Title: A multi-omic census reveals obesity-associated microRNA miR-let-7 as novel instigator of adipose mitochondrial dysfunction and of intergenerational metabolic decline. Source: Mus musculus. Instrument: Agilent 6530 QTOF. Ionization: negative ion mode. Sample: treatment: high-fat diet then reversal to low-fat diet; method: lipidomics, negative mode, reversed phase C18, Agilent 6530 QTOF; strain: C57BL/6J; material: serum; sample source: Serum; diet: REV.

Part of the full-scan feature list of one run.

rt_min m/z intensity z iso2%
3.19 709.485 1.2e3 - -
3.19 803.463 1.1e3 - -
3.20 623.375 3.1e3 - -
3.20 418.225 2.6e3 - -
3.20 780.542 2.4e3 1 -
3.20 557.268 1.8e3 - -
3.20 995.502 1.6e3 - -
3.20 1049.715 1.5e3 - -
3.20 297.085 1.3e3 - -
3.20 597.230 1.2e3 - -
3.20 558.418 1.2e3 - -
3.21 475.265 3.6e3 - -
3.21 683.462 3.3e3 1 37
3.21 543.234 2.7e3 1 32
3.21 1135.734 2.6e3 1 31
3.21 601.456 2.3e3 - -
3.21 602.452 2.1e3 1 -
3.21 503.214 1.9e3 - -
3.21 500.227 1.5e3 - -
3.21 883.707 1.5e3 1 -
3.21 424.265 1.5e3 - -
3.21 1275.961 1.5e3 1 -
3.21 585.219 1.3e3 - -
3.21 351.249 1.2e3 - -
3.21 704.391 1.1e3 - -
3.21 725.452 1.1e3 - -
3.22 421.211 3.1e3 - -
3.22 116.973 2.9e3 - -
3.22 448.238 2.8e3 - -
3.22 581.230 2.0e3 - -
3.22 727.493 2.0e3 1 -
3.22 989.485 2.0e3 1 -
3.22 1351.949 1.8e3 1 39
3.22 1193.959 1.7e3 1 -
3.22 1211.718 1.7e3 1 -
3.22 679.437 1.5e3 - -
3.22 530.236 1.4e3 - -
3.22 1217.738 1.4e3 - -
3.22 443.240 1.3e3 - -
3.22 1269.947 1.3e3 1 -
